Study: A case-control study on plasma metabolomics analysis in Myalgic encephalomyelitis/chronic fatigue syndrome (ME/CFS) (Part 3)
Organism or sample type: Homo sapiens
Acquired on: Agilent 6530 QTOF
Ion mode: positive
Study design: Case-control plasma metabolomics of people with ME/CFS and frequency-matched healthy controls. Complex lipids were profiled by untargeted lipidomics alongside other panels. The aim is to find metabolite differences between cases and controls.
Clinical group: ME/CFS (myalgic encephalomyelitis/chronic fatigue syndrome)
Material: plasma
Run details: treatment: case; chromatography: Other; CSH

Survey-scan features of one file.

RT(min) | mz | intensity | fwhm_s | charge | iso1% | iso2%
4.38 | 390.282 | 2.7e3 | 6 | - | - | -
4.38 | 256.820 | 2.4e3 | 23 | - | - | -
4.38 | 238.205 | 2.3e3 | 5 | - | - | -
4.39 | 754.538 | 5.1e3 | 5 | 1 | 59 | -
4.39 | 440.218 | 4.3e3 | 7 | - | - | -
4.39 | 162.111 | 2.6e3 | 5 | - | - | -
4.40 | 136.067 | 2.9e3 | 7 | - | - | -
4.40 | 728.572 | 2.1e3 | 9 | - | - | -
4.41 | 140.903 | 3.2e3 | 4 | - | - | -
4.41 | 301.288 | 2.5e3 | 7 | - | - | -
4.42 | 716.230 | 3.4e3 | 4 | 1 | 56 | 79
4.42 | 350.251 | 3.0e3 | 7 | - | - | -
4.42 | 214.096 | 2.6e3 | 4 | - | - | -
4.42 | 197.177 | 6.1e3 | 21 | - | - | -
4.42 | 774.565 | 4.8e3 | 4 | 1 | 54 | -
4.42 | 727.572 | 3.7e3 | 8 | - | - | -
4.43 | 219.205 | 3.5e3 | 12 | - | - | -
4.44 | 254.240 | 3.0e3 | 21 | - | - | -
4.44 | 816.423 | 2.7e3 | 5 | - | - | -
4.44 | 436.334 | 2.6e3 | 4 | - | - | -
4.45 | 275.277 | 4.8e3 | 7 | - | - | -
4.45 | 258.098 | 3.6e3 | 7 | - | - | -
4.46 | 830.566 | 7.7e3 | 5 | - | - | -
4.46 | 166.099 | 3.8e3 | 9 | - | - | -
4.46 | 753.531 | 2.6e3 | 4 | - | - | -
4.46 | 544.923 | 2.3e3 | 12 | - | - | -
4.47 | 272.259 | 3.4e3 | 5 | - | - | -
4.47 | 218.119 | 2.4e3 | 5 | - | - | -
4.47 | 228.105 | 4.2e3 | 45 | - | - | -
4.47 | 814.423 | 3.1e3 | 5 | - | - | -
4.48 | 831.572 | 3.5e3 | 6 | - | - | -
4.49 | 195.122 | 6.4e3 | 38 | - | - | -
4.50 | 466.533 | 9.1e3 | 5 | - | - | -
4.50 | 283.263 | 3.4e3 | 5 | - | - | -
4.50 | 592.939 | 2.5e3 | 6 | - | - | -
4.51 | 632.529 | 5.9e3 | 4 | 1 | 53 | -
4.51 | 250.988 | 4.2e3 | 25 | - | - | -
4.51 | 632.525 | 5.9e3 | 5 | 1 | 52 | -
4.51 | 367.269 | 5.2e3 | 5 | - | - | -
4.52 | 792.553 | 4.9e3 | 5 | 1 | 66 | 25
4.52 | 267.254 | 4.6e3 | 9 | - | - | -
4.52 | 575.445 | 2.8e3 | 3 | - | - | -
4.53 | 352.110 | 2.9e3 | 5 | - | - | -
4.54 | 551.929 | 4.2e3 | 33 | - | - | -
4.54 | 258.103 | 4.1e3 | 7 | - | - | -
4.54 | 566.947 | 3.9e3 | 7 | - | - | -
4.54 | 218.121 | 2.5e3 | 7 | - | - | -
4.55 | 533.899 | 2.4e3 | 4 | - | - | -
4.56 | 153.136 | 3.6e3 | 9 | - | - | -
4.56 | 783.545 | 3.5e3 | 4 | - | - | -
4.56 | 302.143 | 3.0e3 | 8 | - | - | -
4.56 | 436.329 | 2.8e3 | 4 | - | - | -
4.56 | 564.427 | 6.0e3 | 9 | 1 | 38 | -
4.56 | 648.523 | 3.5e3 | 6 | 1 | 48 | -
4.56 | 214.089 | 3.3e3 | 14 | - | - | -
4.56 | 206.088 | 3.3e3 | 4 | - | - | -
4.56 | 239.150 | 3.0e3 | 5 | - | - | -
4.56 | 635.512 | 2.6e3 | 6 | - | - | -
4.56 | 626.215 | 2.3e3 | 2 | - | - | -
4.57 | 924.017 | 3.2e3 | 29 | - | - | -
4.57 | 592.949 | 2.5e3 | 4 | - | - | -
4.57 | 480.400 | 2.4e3 | 5 | - | - | -
4.58 | 214.193 | 7.2e3 | 79 | - | - | -
4.58 | 135.083 | 6.9e3 | 41 | - | - | -
4.58 | 719.570 | 5.5e3 | 5 | 1 | 45 | -
4.58 | 715.577 | 3.9e3 | 4 | 1 | 55 | -
4.58 | 758.565 | 3.5e3 | 6 | - | - | -
4.58 | 905.415 | 2.9e3 | 5 | 1 | 67 | 86
4.59 | 634.508 | 4.3e3 | 7 | - | - | -
4.59 | 272.262 | 3.3e3 | 4 | - | - | -
4.60 | 878.260 | 3.3e3 | 3 | - | - | -
4.60 | 350.254 | 2.4e3 | 4 | - | - | -
4.61 | 808.574 | 7.4e3 | 7 | 1 | 39 | -
4.61 | 255.233 | 5.9e3 | 25 | - | - | -
4.61 | 267.254 | 5.8e3 | 13 | - | - | -
4.61 | 426.199 | 5.4e3 | 17 | - | - | -
4.61 | 879.259 | 3.9e3 | 3 | 1 | 39 | -
4.61 | 565.418 | 2.9e3 | 2 | - | - | -
4.61 | 240.227 | 9.3e3 | 66 | - | - | -
4.61 | 877.260 | 3.4e3 | 3 | - | - | -
4.61 | 855.241 | 3.2e3 | 3 | 1 | 52 | -
4.61 | 450.355 | 2.4e3 | 15 | - | - | -
4.62 | 166.100 | 3.3e3 | 16 | - | - | -
4.63 | 228.208 | 8.2e3 | 43 | - | - | -
4.63 | 429.372 | 3.6e3 | 26 | - | - | -
4.63 | 166.104 | 3.3e3 | 5 | - | - | -
4.63 | 258.101 | 3.2e3 | 5 | - | - | -
4.63 | 445.368 | 2.9e3 | 5 | - | - | -
4.63 | 254.244 | 2.4e3 | 7 | - | - | -
4.63 | 390.285 | 2.4e3 | 8 | - | - | -
4.64 | 300.147 | 6.7e3 | 12 | - | - | -
4.64 | 548.921 | 2.6e3 | 5 | - | - | -
4.64 | 352.106 | 2.6e3 | 10 | - | - | -
4.64 | 252.226 | 2.5e3 | 4 | - | - | -
4.66 | 308.203 | 2.2e3 | 8 | - | - | -
4.66 | 255.237 | 5.4e3 | 4 | - | - | -
4.66 | 450.362 | 2.6e3 | 4 | - | - | -
4.66 | 196.863 | 2.5e3 | 7 | - | - | -
4.66 | 276.196 | 2.2e3 | 6 | - | - | -
4.67 | 281.260 | 2.3e3 | 3 | - | - | -
4.68 | 275.276 | 4.6e3 | 37 | - | - | -
4.68 | 528.494 | 4.0e3 | 6 | - | - | -
4.68 | 804.551 | 3.6e3 | 7 | 1 | 65 | -
4.68 | 548.924 | 3.6e3 | 22 | - | - | -
4.68 | 909.428 | 2.8e3 | 5 | - | - | -
4.68 | 862.514 | 2.8e3 | 3 | - | - | -
4.69 | 440.215 | 4.6e3 | 16 | - | - | -
4.69 | 428.373 | 4.2e3 | 5 | - | - | -
4.69 | 907.432 | 3.8e3 | 6 | - | - | -
4.70 | 427.377 | 5.1e3 | 5 | - | - | -
4.70 | 514.498 | 3.6e3 | 9 | - | - | -
4.71 | 258.099 | 4.3e3 | 14 | - | - | -
4.71 | 219.206 | 3.3e3 | 18 | - | - | -
4.71 | 767.553 | 4.8e3 | 3 | - | - | -
4.72 | 828.440 | 7.1e3 | 4 | 1 | 49 | 75
4.72 | 788.623 | 4.5e3 | 4 | - | - | -
4.72 | 612.555 | 3.3e3 | 7 | - | - | -
4.72 | 613.555 | 2.2e3 | 6 | - | - | -
4.73 | 242.225 | 3.4e3 | 6 | - | - | -
4.73 | 888.401 | 2.6e3 | 4 | 1 | 80 | -
4.73 | 152.050 | 2.3e3 | 7 | - | - | -
4.74 | 200.076 | 3.8e3 | 12 | - | - | -
4.74 | 1205.385 | 3.7e3 | 3 | 1 | 72 | 74
4.74 | 302.146 | 3.5e3 | 10 | - | - | -
4.74 | 835.584 | 2.7e3 | 4 | - | - | -
4.74 | 159.031 | 2.7e3 | 8 | - | - | -
4.74 | 814.596 | 2.2e3 | 3 | - | - | -
4.75 | 138.126 | 4.4e3 | 39 | - | - | -
4.75 | 350.255 | 3.1e3 | 4 | - | - | -
4.75 | 390.283 | 2.9e3 | 24 | - | - | -
4.75 | 726.057 | 2.8e3 | 3 | - | - | -
4.75 | 381.284 | 2.7e3 | 17 | - | - | -
4.75 | 886.401 | 2.6e3 | 2 | - | - | -
4.75 | 802.606 | 2.5e3 | 4 | - | - | -
4.75 | 540.496 | 2.4e3 | 8 | - | - | -
4.75 | 199.172 | 2.4e3 | 7 | - | - | -
4.75 | 615.419 | 2.2e3 | 5 | - | - | -
4.76 | 767.545 | 5.2e3 | 6 | - | - | -
4.76 | 1459.115 | 4.3e3 | 3 | 1 | 95 | 51
4.76 | 1485.126 | 4.2e3 | 4 | - | - | -
4.76 | 1017.838 | 4.0e3 | 5 | 1 | 73 | 37
4.76 | 1471.109 | 2.7e3 | 3 | - | - | -
4.76 | 1487.124 | 2.6e3 | 4 | - | - | -
4.76 | 901.431 | 2.5e3 | 4 | - | - | -
4.76 | 899.435 | 2.3e3 | 6 | - | - | -
4.76 | 323.198 | 2.1e3 | 3 | - | - | -
4.76 | 841.474 | 5.0e3 | 5 | 1 | 65 | 64
4.76 | 352.251 | 4.8e3 | 13 | - | - | -
4.76 | 1428.119 | 3.7e3 | 3 | 1 | 97 | 30
4.76 | 937.494 | 2.5e3 | 4 | - | - | -
4.76 | 784.018 | 2.2e3 | 3 | - | - | -
4.77 | 480.549 | 8.6e3 | 4 | 1 | 38 | -
4.77 | 343.284 | 8.1e3 | 4 | 2 | 41 | -
4.77 | 1447.115 | 5.4e3 | 3 | 1 | 103 | 57
4.77 | 533.906 | 4.0e3 | 12 | 1 | 38 | -
4.77 | 239.149 | 3.4e3 | 13 | - | - | -
4.77 | 741.541 | 3.4e3 | 3 | - | - | -
4.77 | 242.124 | 3.3e3 | 4 | - | - | -
4.77 | 592.951 | 3.1e3 | 32 | 1 | 61 | -
4.77 | 1077.335 | 2.9e3 | 3 | - | - | -
4.77 | 545.929 | 2.4e3 | 4 | - | - | -
4.78 | 165.112 | 3.9e3 | 19 | - | - | -
4.78 | 1562.118 | 3.5e3 | 3 | 1 | 84 | -
4.78 | 140.078 | 2.6e3 | 6 | - | - | -
4.79 | 1550.112 | 5.2e3 | 4 | 1 | 117 | 59
4.79 | 1588.133 | 4.5e3 | 4 | 1 | 104 | 85
4.79 | 272.263 | 3.1e3 | 12 | - | - | -
4.79 | 1637.009 | 2.6e3 | 3 | - | - | -
4.79 | 518.884 | 2.2e3 | 5 | - | - | -
4.80 | 377.399 | 9.5e3 | 3 | - | - | -
4.80 | 577.518 | 7.7e3 | 2 | 1 | 46 | -
4.80 | 1636.030 | 4.1e3 | 2 | - | - | -
4.80 | 844.578 | 3.4e3 | 3 | - | - | -
4.80 | 606.972 | 3.3e3 | 29 | - | - | -
4.80 | 1531.095 | 2.8e3 | 2 | 1 | 124 | -
4.80 | 923.644 | 2.7e3 | 3 | - | - | -
4.80 | 685.565 | 2.6e3 | 2 | - | - | -
4.80 | 308.207 | 2.5e3 | 8 | - | - | -
4.80 | 1677.083 | 2.3e3 | 3 | - | - | -
4.81 | 544.923 | 3.2e3 | 37 | - | - | -
4.81 | 822.607 | 2.2e3 | 5 | - | - | -
4.81 | 520.884 | 6.2e3 | 6 | - | - | -
4.81 | 283.261 | 3.5e3 | 8 | - | - | -
4.81 | 831.555 | 2.9e3 | 5 | - | - | -
4.81 | 615.409 | 2.6e3 | 9 | - | - | -
4.81 | 822.596 | 2.5e3 | 5 | 1 | 53 | -
4.81 | 368.421 | 2.3e3 | 16 | - | - | -
4.82 | 884.605 | 4.1e3 | 7 | - | - | -
4.82 | 1513.120 | 3.6e3 | 5 | - | - | -
4.82 | 199.160 | 2.3e3 | 5 | - | - | -
4.82 | 1617.120 | 2.1e3 | 3 | - | - | -
4.83 | 1693.120 | 9.0e3 | 3 | 1 | 91 | 53
4.83 | 805.601 | 8.0e3 | 4 | - | - | -
4.83 | 1514.104 | 3.5e3 | 3 | 1 | 54 | -
4.83 | 237.170 | 3.5e3 | 3 | - | - | -
4.83 | 944.465 | 2.9e3 | 5 | 1 | 74 | 96
4.84 | 933.433 | 8.5e3 | 5 | 1 | 53 | 28
4.84 | 932.438 | 5.8e3 | 4 | - | - | -
4.84 | 614.409 | 4.3e3 | 31 | - | - | -
4.84 | 912.529 | 4.2e3 | 4 | - | - | -
4.84 | 932.519 | 4.0e3 | 4 | - | - | -
4.84 | 991.400 | 2.9e3 | 5 | 1 | 82 | -
4.84 | 1120.828 | 2.7e3 | 6 | 1 | 95 | -
4.84 | 508.864 | 2.2e3 | 9 | - | - | -
4.84 | 1015.468 | 2.1e3 | 3 | - | - | -
4.84 | 1013.449 | 2.1e3 | 2 | - | - | -
4.85 | 790.569 | 5.8e3 | 7 | 1 | 57 | -
4.85 | 913.554 | 3.9e3 | 6 | - | - | -
4.85 | 1639.134 | 3.8e3 | 4 | 1 | 55 | -
4.85 | 1535.145 | 3.2e3 | 3 | - | - | -
4.85 | 785.570 | 2.4e3 | 2 | - | - | -
4.86 | 404.387 | 5.6e3 | 4 | - | - | -
4.86 | 781.559 | 2.4e3 | 3 | - | - | -
4.86 | 742.580 | 2.3e3 | 3 | - | - | -
4.86 | 716.562 | 6.8e3 | 4 | 1 | 46 | -
4.86 | 387.368 | 4.3e3 | 5 | - | - | -
4.86 | 230.141 | 4.2e3 | 12 | - | - | -
4.86 | 338.340 | 3.7e3 | 6 | - | - | -
4.86 | 738.545 | 3.3e3 | 4 | - | - | -
4.86 | 739.546 | 2.8e3 | 3 | - | - | -
4.87 | 661.527 | 8.9e3 | 3 | 1 | 53 | -
4.87 | 751.570 | 8.6e3 | 5 | 1 | 64 | -
4.87 | 386.376 | 7.1e3 | 5 | - | - | -
4.87 | 836.555 | 6.1e3 | 5 | 1 | 53 | -
4.87 | 653.549 | 6.1e3 | 5 | 1 | 42 | -
4.87 | 464.385 | 4.7e3 | 8 | 1 | 40 | -
4.87 | 740.551 | 4.2e3 | 7 | 1 | 57 | -
4.87 | 200.075 | 4.2e3 | 8 | - | - | -
4.87 | 250.987 | 3.0e3 | 2 | - | - | -
4.87 | 242.121 | 2.8e3 | 5 | - | - | -
4.87 | 638.574 | 2.4e3 | 10 | - | - | -
4.87 | 393.290 | 2.2e3 | 6 | - | - | -
4.88 | 792.586 | 9.6e3 | 4 | - | - | -
4.88 | 885.546 | 8.2e3 | 3 | - | - | -
4.88 | 854.455 | 6.4e3 | 4 | - | - | -
4.88 | 755.601 | 3.6e3 | 2 | - | - | -
4.88 | 258.098 | 3.6e3 | 5 | - | - | -
4.88 | 214.088 | 2.7e3 | 11 | - | - | -
4.88 | 144.985 | 2.2e3 | 5 | - | - | -
4.89 | 416.362 | 6.0e3 | 4 | - | - | -
4.89 | 197.176 | 5.6e3 | 33 | - | - | -
4.89 | 718.534 | 3.2e3 | 3 | 1 | 55 | -
4.89 | 246.240 | 2.7e3 | 5 | - | - | -
4.89 | 907.536 | 2.5e3 | 3 | - | - | -
4.90 | 880.589 | 6.5e3 | 3 | 1 | 59 | -
4.90 | 767.567 | 5.4e3 | 12 | 1 | 56 | -
4.90 | 417.368 | 3.1e3 | 3 | - | - | -
4.90 | 242.228 | 2.7e3 | 10 | - | - | -
4.91 | 166.103 | 2.4e3 | 2 | - | - | -
4.91 | 338.094 | 3.5e3 | 10 | - | - | -
4.91 | 214.094 | 2.9e3 | 9 | - | - | -
4.91 | 302.142 | 2.3e3 | 4 | - | - | -
4.92 | 302.147 | 4.1e3 | 5 | - | - | -
4.92 | 151.097 | 3.4e3 | 15 | - | - | -
4.92 | 924.015 | 3.0e3 | 36 | - | - | -
4.92 | 323.198 | 2.3e3 | 5 | - | - | -
4.93 | 907.433 | 7.8e3 | 6 | 1 | 47 | 62
4.93 | 794.583 | 4.1e3 | 5 | - | - | -
4.93 | 136.065 | 2.5e3 | 7 | - | - | -
4.93 | 430.379 | 2.5e3 | 4 | - | - | -
4.93 | 826.606 | 2.4e3 | 2 | - | - | -
4.93 | 1046.525 | 2.3e3 | 2 | - | - | -
4.93 | 152.049 | 2.3e3 | 13 | - | - | -
4.94 | 550.415 | 6.1e3 | 4 | 1 | 50 | -
4.94 | 493.407 | 5.0e3 | 46 | - | - | -
4.94 | 153.130 | 2.7e3 | 6 | - | - | -
4.94 | 1280.886 | 2.3e3 | 2 | - | - | -
4.95 | 1284.374 | 4.3e3 | 5 | 1 | 68 | 103
4.95 | 413.266 | 3.8e3 | 39 | - | - | -
4.95 | 533.901 | 3.5e3 | 20 | - | - | -
4.95 | 242.120 | 4.1e3 | 6 | - | - | -
4.95 | 165.113 | 3.9e3 | 8 | - | - | -
4.95 | 754.544 | 3.8e3 | 6 | - | - | -
4.95 | 381.286 | 3.8e3 | 6 | - | - | -
4.95 | 239.151 | 2.7e3 | 7 | - | - | -
4.95 | 790.247 | 2.6e3 | 3 | - | - | -
4.96 | 805.051 | 5.4e3 | 4 | - | - | -
4.96 | 1096.833 | 4.4e3 | 6 | 1 | 76 | -
4.96 | 920.468 | 3.6e3 | 5 | 1 | 74 | -
4.96 | 1546.084 | 3.3e3 | 4 | 1 | 114 | 101
4.96 | 1195.328 | 3.3e3 | 2 | 2 | 111 | -
4.96 | 480.395 | 2.8e3 | 18 | - | - | -
4.97 | 1628.100 | 9.6e3 | 4 | 1 | 109 | -
4.97 | 380.279 | 8.4e3 | 21 | - | - | -
4.97 | 1586.108 | 7.3e3 | 4 | 1 | 114 | -
4.97 | 1569.114 | 5.0e3 | 3 | - | - | -
4.97 | 922.467 | 4.2e3 | 7 | 1 | 69 | -
4.97 | 1487.150 | 3.8e3 | 4 | 1 | 115 | 65
4.97 | 791.246 | 3.2e3 | 3 | 1 | 58 | -
4.97 | 1576.137 | 2.8e3 | 2 | 1 | 67 | -
4.97 | 1595.098 | 2.6e3 | 2 | - | - | -
4.98 | 899.655 | 4.2e3 | 4 | - | - | -
4.98 | 230.138 | 3.6e3 | 7 | - | - | -
4.98 | 889.526 | 3.5e3 | 4 | - | - | -
4.98 | 1614.135 | 3.4e3 | 5 | 1 | 120 | -
4.98 | 533.908 | 2.9e3 | 6 | - | - | -
4.98 | 1654.121 | 2.8e3 | 3 | 1 | 86 | -
4.99 | 727.576 | 3.4e3 | 5 | - | - | -
4.99 | 258.098 | 3.1e3 | 4 | - | - | -
4.99 | 787.560 | 2.9e3 | 3 | - | - | -
4.99 | 593.951 | 2.4e3 | 9 | - | - | -
5.00 | 846.540 | 2.5e3 | 3 | 1 | 58 | -
5.00 | 1616.149 | 7.5e3 | 5 | 1 | 91 | 50
5.00 | 888.529 | 5.9e3 | 7 | - | - | -
5.00 | 700.571 | 4.4e3 | 4 | 1 | 58 | -
5.00 | 166.104 | 3.5e3 | 10 | - | - | -
5.00 | 219.205 | 2.5e3 | 4 | - | - | -
5.00 | 867.639 | 2.3e3 | 3 | - | - | -
5.01 | 178.121 | 4.5e3 | 19 | - | - | -
5.01 | 728.566 | 2.4e3 | 3 | - | - | -
5.02 | 1665.003 | 4.8e3 | 3 | 1 | 86 | -
5.02 | 755.598 | 3.8e3 | 5 | - | - | -
5.02 | 518.885 | 2.6e3 | 13 | - | - | -
5.03 | 1604.099 | 8.1e3 | 2 | 1 | 92 | -
5.03 | 350.258 | 4.1e3 | 8 | - | - | -
5.04 | 392.287 | 8.2e3 | 67 | - | - | -
5.04 | 1605.091 | 7.4e3 | 4 | - | - | -
5.04 | 1548.125 | 6.4e3 | 5 | 1 | 82 | -
5.04 | 1562.110 | 6.2e3 | 4 | 1 | 104 | -
5.04 | 1630.109 | 6.1e3 | 9 | 1 | 77 | 50
5.04 | 818.617 | 5.2e3 | 8 | - | - | -
5.04 | 1490.116 | 3.8e3 | 5 | 1 | 102 | -
5.04 | 1463.144 | 3.4e3 | 4 | 1 | 95 | -
5.04 | 1171.828 | 3.4e3 | 3 | - | - | -
5.04 | 1184.335 | 2.4e3 | 4 | 2 | 122 | -
5.05 | 840.511 | 8.5e3 | 7 | - | - | -
5.05 | 996.997 | 2.5e3 | 4 | - | - | -
5.05 | 890.534 | 2.3e3 | 4 | - | - | -
5.05 | 1371.264 | 2.2e3 | 4 | - | - | -
5.05 | 1539.612 | 7.1e3 | 4 | - | - | -
5.05 | 1596.075 | 6.3e3 | 5 | 1 | 121 | 98
5.05 | 1571.116 | 4.5e3 | 4 | 1 | 60 | 43
5.05 | 1578.121 | 3.1e3 | 6 | - | - | -
5.05 | 1584.106 | 2.9e3 | 5 | - | - | -
5.05 | 1281.441 | 2.9e3 | 5 | - | - | -
5.05 | 814.561 | 2.7e3 | 7 | - | - | -
5.05 | 1217.286 | 2.6e3 | 4 | - | - | -
5.05 | 1218.788 | 2.4e3 | 5 | 2 | 114 | -
5.06 | 769.557 | 4.9e3 | 4 | 2 | 103 | -
5.06 | 768.582 | 3.3e3 | 4 | - | - | -
5.07 | 720.567 | 6.6e3 | 3 | - | - | -
5.07 | 1189.811 | 4.1e3 | 5 | - | - | -
5.07 | 1188.304 | 3.8e3 | 4 | 2 | 137 | -
5.07 | 778.038 | 2.4e3 | 5 | - | - | -
5.08 | 1538.606 | 9.4e3 | 3 | - | - | -
5.08 | 1189.308 | 6.6e3 | 5 | 1 | 47 | -
5.08 | 629.550 | 4.7e3 | 6 | 1 | 53 | -
5.08 | 750.555 | 4.7e3 | 8 | - | - | -
5.08 | 1567.592 | 4.5e3 | 4 | 1 | 108 | 48
5.08 | 751.545 | 4.0e3 | 4 | - | - | -
5.08 | 559.948 | 3.9e3 | 36 | - | - | -
5.08 | 1280.437 | 3.8e3 | 5 | - | - | -
5.08 | 206.091 | 3.6e3 | 51 | - | - | -
5.08 | 1218.289 | 3.1e3 | 4 | 1 | 88 | -
5.08 | 777.546 | 2.9e3 | 4 | - | - | -
5.08 | 393.288 | 2.6e3 | 5 | - | - | -
5.08 | 913.677 | 2.4e3 | 10 | 1 | 77 | -
5.08 | 1497.131 | 2.2e3 | 4 | - | - | -
5.08 | 1572.098 | 2.2e3 | 3 | - | - | -
5.09 | 494.565 | 9.1e3 | 5 | 1 | 38 | -
5.09 | 1527.110 | 5.1e3 | 4 | 2 | 155 | -
5.09 | 822.576 | 4.2e3 | 9 | - | - | -
5.09 | 1599.067 | 3.9e3 | 4 | 1 | 59 | -
5.09 | 153.138 | 3.1e3 | 4 | - | - | -
5.09 | 1247.263 | 2.2e3 | 3 | - | - | -
5.09 | 868.487 | 2.2e3 | 5 | - | - | -
5.10 | 821.587 | 8.1e3 | 8 | - | - | -
5.10 | 739.572 | 7.4e3 | 4 | - | - | -
5.10 | 1498.096 | 7.1e3 | 3 | - | - | -
5.10 | 796.536 | 6.6e3 | 6 | 1 | 65 | 33
5.10 | 1500.104 | 4.9e3 | 3 | - | - | -
5.10 | 1540.621 | 4.4e3 | 4 | - | - | -
5.10 | 841.513 | 4.3e3 | 6 | - | - | -
5.10 | 896.466 | 4.2e3 | 9 | - | - | -
5.10 | 1172.335 | 3.9e3 | 2 | 2 | 81 | -
5.10 | 283.260 | 3.6e3 | 22 | - | - | -
5.10 | 1478.138 | 3.4e3 | 4 | - | - | -
5.10 | 350.267 | 3.4e3 | 4 | - | - | -
5.10 | 413.263 | 3.3e3 | 9 | - | - | -
5.10 | 150.028 | 3.1e3 | 5 | - | - | -
5.10 | 848.541 | 2.9e3 | 9 | - | - | -
5.10 | 730.580 | 2.5e3 | 7 | - | - | -
5.10 | 301.288 | 2.5e3 | 9 | - | - | -
5.10 | 246.240 | 2.4e3 | 8 | - | - | -
5.10 | 1552.625 | 2.2e3 | 2 | 1 | 101 | -
5.10 | 1623.074 | 2.2e3 | 4 | - | - | -
5.10 | 1606.107 | 7.3e3 | 3 | 1 | 93 | 50
5.10 | 875.659 | 4.4e3 | 7 | 1 | 63 | -
5.10 | 836.600 | 4.2e3 | 9 | - | - | -
5.10 | 1578.140 | 3.7e3 | 7 | 1 | 91 | -
5.10 | 1501.140 | 3.7e3 | 4 | 1 | 59 | -
5.10 | 136.073 | 2.8e3 | 2 | - | - | -
5.10 | 1552.131 | 2.6e3 | 13 | 1 | 76 | -
5.10 | 214.088 | 2.5e3 | 8 | - | - | -
5.11 | 742.563 | 4.3e3 | 4 | - | - | -
5.11 | 1072.832 | 3.5e3 | 8 | 1 | 77 | -
5.11 | 381.283 | 2.5e3 | 8 | - | - | -
5.11 | 283.264 | 2.5e3 | 6 | - | - | -
5.11 | 1525.124 | 2.2e3 | 7 | - | - | -
5.12 | 370.366 | 5.4e3 | 4 | - | - | -
